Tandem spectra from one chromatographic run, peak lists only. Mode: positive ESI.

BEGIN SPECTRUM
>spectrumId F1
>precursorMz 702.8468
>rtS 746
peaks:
'380.2446' '639'
'389.2531' '705'
'409.2707' '728'
'438.2904' '986'
'447.2928' '701'
'467.3098' '999'
'467.8129' '569'
'496.3273' '699'
'621.4183' '488'
'679.4626' '768'
END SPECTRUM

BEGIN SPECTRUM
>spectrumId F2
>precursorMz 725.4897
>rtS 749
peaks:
'452.2845' '39'
'525.8513' '49'
'685.4305' '135'
'686.4272' '45'
'706.1473' '393'
'706.4830' '269'
'706.8163' '207'
'707.1509' '101'
'707.4871' '49'
'725.4896' '999'
END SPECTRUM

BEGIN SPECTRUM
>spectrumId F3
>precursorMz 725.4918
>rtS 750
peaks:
'409.2674' '35'
'438.2888' '54'
'496.3295' '43'
'685.4362' '90'
'686.4373' '52'
'706.1449' '181'
'706.4739' '137'
'706.8146' '128'
'707.1504' '38'
'725.4914' '999'
END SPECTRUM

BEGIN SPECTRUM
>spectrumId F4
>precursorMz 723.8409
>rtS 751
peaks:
'233.1779' '273'
'380.7432' '278'
'438.2869' '321'
'447.2939' '339'
'467.3084' '530'
'685.4363' '854'
'686.4315' '349'
'706.1400' '563'
'706.4822' '999'
'706.8118' '438'
END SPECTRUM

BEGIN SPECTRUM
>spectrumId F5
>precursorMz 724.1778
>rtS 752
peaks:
'380.2513' '466'
'409.2655' '443'
'438.2854' '420'
'447.2942' '919'
'467.8119' '417'
'505.3347' '553'
'525.3450' '519'
'685.4350' '718'
'706.1518' '999'
'706.4827' '946'
END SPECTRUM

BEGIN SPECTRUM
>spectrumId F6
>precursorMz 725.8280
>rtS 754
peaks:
'380.2439' '29'
'409.2680' '38'
'438.2922' '42'
'467.3048' '30'
'496.3256' '32'
'496.8297' '22'
'685.4326' '35'
'706.4824' '22'
'723.4899' '22'
'725.8302' '999'
END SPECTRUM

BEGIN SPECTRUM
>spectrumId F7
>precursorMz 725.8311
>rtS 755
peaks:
'380.2445' '21'
'389.2542' '20'
'409.2693' '25'
'438.2918' '32'
'438.7857' '20'
'467.3085' '42'
'496.3273' '21'
'525.3511' '20'
'621.4193' '21'
'725.8297' '999'
END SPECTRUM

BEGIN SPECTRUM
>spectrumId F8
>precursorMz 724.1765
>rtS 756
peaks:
'389.2544' '648'
'409.2686' '807'
'438.2927' '724'
'438.7876' '629'
'447.2928' '724'
'467.3067' '705'
'467.8115' '621'
'496.3276' '999'
'554.3771' '587'
'685.4375' '632'
END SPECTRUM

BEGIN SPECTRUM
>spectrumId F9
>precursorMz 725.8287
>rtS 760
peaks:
'409.2644' '18'
'438.2891' '39'
'447.2943' '19'
'467.3088' '22'
'467.8107' '19'
'496.3335' '26'
'525.3493' '16'
'621.4189' '17'
'679.4615' '15'
'725.8287' '999'
END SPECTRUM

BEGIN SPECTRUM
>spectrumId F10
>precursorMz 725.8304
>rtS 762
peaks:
'380.2459' '20'
'409.2672' '29'
'438.2873' '28'
'467.3062' '24'
'496.3294' '25'
'496.8308' '17'
'525.3535' '18'
'554.3709' '18'
'679.4597' '17'
'725.8292' '999'
END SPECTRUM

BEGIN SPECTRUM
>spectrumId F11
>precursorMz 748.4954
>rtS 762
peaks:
'725.4949' '989'
'725.8285' '999'
'726.1652' '584'
'726.4964' '354'
'726.8348' '156'
'727.1618' '55'
'744.8346' '163'
'745.1601' '180'
'745.4943' '90'
'746.9044' '56'
END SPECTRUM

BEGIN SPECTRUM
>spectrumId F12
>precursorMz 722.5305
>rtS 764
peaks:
'380.2480' '801'
'389.2534' '571'
'409.2681' '786'
'409.7738' '533'
'438.2875' '999'
'447.2931' '670'
'467.3069' '910'
'496.3290' '904'
'525.8572' '520'
'554.3743' '577'
END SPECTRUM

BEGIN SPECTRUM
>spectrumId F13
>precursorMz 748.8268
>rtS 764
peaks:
'725.4941' '999'
'725.8286' '990'
'726.1656' '755'
'726.5013' '489'
'726.8321' '184'
'727.1710' '80'
'745.1716' '112'
'745.4886' '80'
'745.8528' '80'
'747.3023' '71'
END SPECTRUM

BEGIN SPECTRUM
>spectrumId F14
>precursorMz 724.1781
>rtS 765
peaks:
'389.2530' '459'
'409.2675' '872'
'438.2896' '999'
'438.7910' '486'
'447.2946' '778'
'467.3079' '825'
'467.8090' '532'
'496.3301' '722'
'525.3481' '420'
'679.4543' '522'
END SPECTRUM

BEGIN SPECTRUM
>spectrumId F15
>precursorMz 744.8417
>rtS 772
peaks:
'380.7462' '52'
'447.2885' '61'
'467.3105' '42'
'496.3334' '83'
'725.4937' '428'
'725.8282' '423'
'726.1617' '167'
'726.4999' '142'
'726.8334' '83'
'744.8389' '999'
END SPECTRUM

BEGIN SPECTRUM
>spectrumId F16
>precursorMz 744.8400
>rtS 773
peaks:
'438.2910' '50'
'467.3024' '30'
'496.3294' '61'
'583.3954' '42'
'713.4796' '33'
'725.4948' '230'
'725.8299' '304'
'726.1584' '150'
'726.4959' '75'
'744.8408' '999'
END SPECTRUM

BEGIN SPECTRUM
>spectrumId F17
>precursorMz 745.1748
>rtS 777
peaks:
'438.2832' '45'
'438.7881' '31'
'467.3083' '41'
'496.3308' '32'
'496.8315' '37'
'725.5005' '31'
'725.8323' '52'
'726.1591' '27'
'737.5025' '26'
'745.1766' '999'
END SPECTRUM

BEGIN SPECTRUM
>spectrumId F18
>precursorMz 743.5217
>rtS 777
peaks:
'409.2721' '701'
'438.7889' '546'
'447.2924' '809'
'467.3004' '631'
'467.8181' '492'
'496.3331' '999'
'496.8325' '534'
'525.3503' '627'
'554.3696' '561'
'679.4659' '674'
END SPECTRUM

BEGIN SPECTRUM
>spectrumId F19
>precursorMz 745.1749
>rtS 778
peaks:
'409.2664' '25'
'438.2878' '22'
'467.3101' '36'
'496.3327' '30'
'525.3514' '26'
'554.3726' '19'
'583.3969' '27'
'725.8223' '27'
'737.5023' '22'
'745.1761' '999'
END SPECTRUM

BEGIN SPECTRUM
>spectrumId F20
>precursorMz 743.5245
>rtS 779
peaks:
'409.2746' '856'
'438.2915' '812'
'447.2933' '596'
'467.3058' '502'
'467.8127' '521'
'496.3296' '562'
'525.3535' '999'
'563.3797' '549'
'725.4930' '609'
'737.5024' '623'
END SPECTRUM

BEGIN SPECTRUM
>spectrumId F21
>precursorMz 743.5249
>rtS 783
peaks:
'380.2459' '670'
'389.2567' '612'
'409.2670' '999'
'438.2901' '997'
'438.7924' '815'
'447.2915' '473'
'467.3055' '978'
'496.3310' '558'
'554.3717' '477'
'583.8917' '517'
END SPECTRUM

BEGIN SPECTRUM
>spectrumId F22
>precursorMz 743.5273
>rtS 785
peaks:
'380.2433' '478'
'409.2656' '778'
'409.7745' '497'
'438.2849' '999'
'447.2926' '703'
'467.3098' '789'
'496.3284' '638'
'525.3500' '491'
'621.4160' '612'
'679.4554' '653'
END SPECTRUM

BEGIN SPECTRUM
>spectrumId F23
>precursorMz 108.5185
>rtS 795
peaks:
'57.9379' '466'
'87.0039' '384'
'90.9483' '479'
'96.0108' '367'
'97.0099' '992'
'99.9491' '999'
'101.9500' '493'
'106.0146' '279'
END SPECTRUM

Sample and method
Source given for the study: food metagenome
Acquired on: maXis
Preparation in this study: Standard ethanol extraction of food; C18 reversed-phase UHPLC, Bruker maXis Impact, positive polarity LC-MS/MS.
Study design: Untargeted metabolomics of a plate of diverse complex foods from the Global FoodOmics project, extracted with ethanol. The runs cover many different foods with no controlled comparison, plus solvent blanks and a standard mix.
Material: Roll_wheat_or_cracked_wheat
Method: C18 RP-UHPLC, maXis Impact, positive LC-MS/MS
Extract: ethanol
Study: GFOP - Food - Plate13 complex
